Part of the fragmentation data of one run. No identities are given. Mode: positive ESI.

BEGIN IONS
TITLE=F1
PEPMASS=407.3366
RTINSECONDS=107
88.113 26
89.061 20
133.088 20
149.021 25
200.966 9
208.034 11
239.150 100
298.073 9
303.227 11
317.133 32
319.203 11
325.207 54
347.025 10
347.056 10
347.180 22
347.285 10
347.314 10
390.109 13
END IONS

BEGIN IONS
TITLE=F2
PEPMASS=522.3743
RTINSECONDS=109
86.097 4
104.108 22
125.000 6
166.063 2
184.073 100
258.110 3
339.289 5
445.271 2
504.343 38
520.689 3
END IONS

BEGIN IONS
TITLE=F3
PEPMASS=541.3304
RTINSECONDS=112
104.109 8
184.074 7
219.174 13
281.238 5
317.263 6
339.284 4
393.153 10
457.206 4
460.426 4
470.415 5
481.174 6
504.342 12
505.424 12
506.434 14
511.796 7
523.369 4
523.432 10
541.335 100
END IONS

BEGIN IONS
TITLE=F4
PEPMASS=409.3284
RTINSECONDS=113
57.076 2
71.087 2
133.100 4
149.024 10
149.059 2
150.027 6
151.075 3
163.078 7
177.091 4
179.109 3
181.083 3
221.154 3
279.187 4
321.246 4
355.310 5
391.331 3
392.290 17
409.328 100
END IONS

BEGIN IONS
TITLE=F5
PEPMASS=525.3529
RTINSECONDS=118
59.062 12
104.106 21
105.112 14
184.072 100
185.077 43
186.078 49
187.079 9
340.279 13
377.180 8
405.196 14
419.201 11
421.200 14
448.268 8
452.213 13
465.188 21
507.351 54
507.441 10
518.309 19
END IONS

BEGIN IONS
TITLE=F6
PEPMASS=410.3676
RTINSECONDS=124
59.062 100
393.322 39
END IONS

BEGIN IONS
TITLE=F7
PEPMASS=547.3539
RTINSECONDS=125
59.062 85
323.280 5
487.297 4
545.505 4
547.360 100
END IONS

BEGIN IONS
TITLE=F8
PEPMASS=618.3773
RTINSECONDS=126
88.113 31
119.086 1
397.198 1
531.268 3
616.402 1
618.374 100
END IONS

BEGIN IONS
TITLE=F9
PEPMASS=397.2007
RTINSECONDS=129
111.048 3
119.085 87
133.065 2
133.081 2
135.083 10
159.114 4
197.121 6
198.133 3
231.080 8
263.128 3
295.204 22
296.197 86
313.211 7
314.210 29
356.221 19
356.247 11
374.212 8
397.196 100
END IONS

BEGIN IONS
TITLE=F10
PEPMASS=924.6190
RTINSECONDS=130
195.122 34
377.325 54
394.352 100
510.352 2
531.274 5
924.609 12
END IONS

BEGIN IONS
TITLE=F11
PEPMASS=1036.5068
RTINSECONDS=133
119.086 4
263.128 2
307.117 2
397.198 5
411.180 3
531.272 100
548.298 44
1036.503 32
END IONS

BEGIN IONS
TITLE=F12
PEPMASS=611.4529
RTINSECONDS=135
277.214 3
279.230 6
280.235 6
295.194 100
296.230 4
313.204 27
355.218 12
373.227 3
404.360 3
524.363 4
549.675 2
551.431 82
558.456 10
569.440 7
576.466 24
593.477 2
594.472 21
611.452 37
END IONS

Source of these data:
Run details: method: positive mode; run type: pooled QC
Title: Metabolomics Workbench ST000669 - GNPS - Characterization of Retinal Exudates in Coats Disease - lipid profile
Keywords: Metabolomics Workbench, ST000669, MS analysis
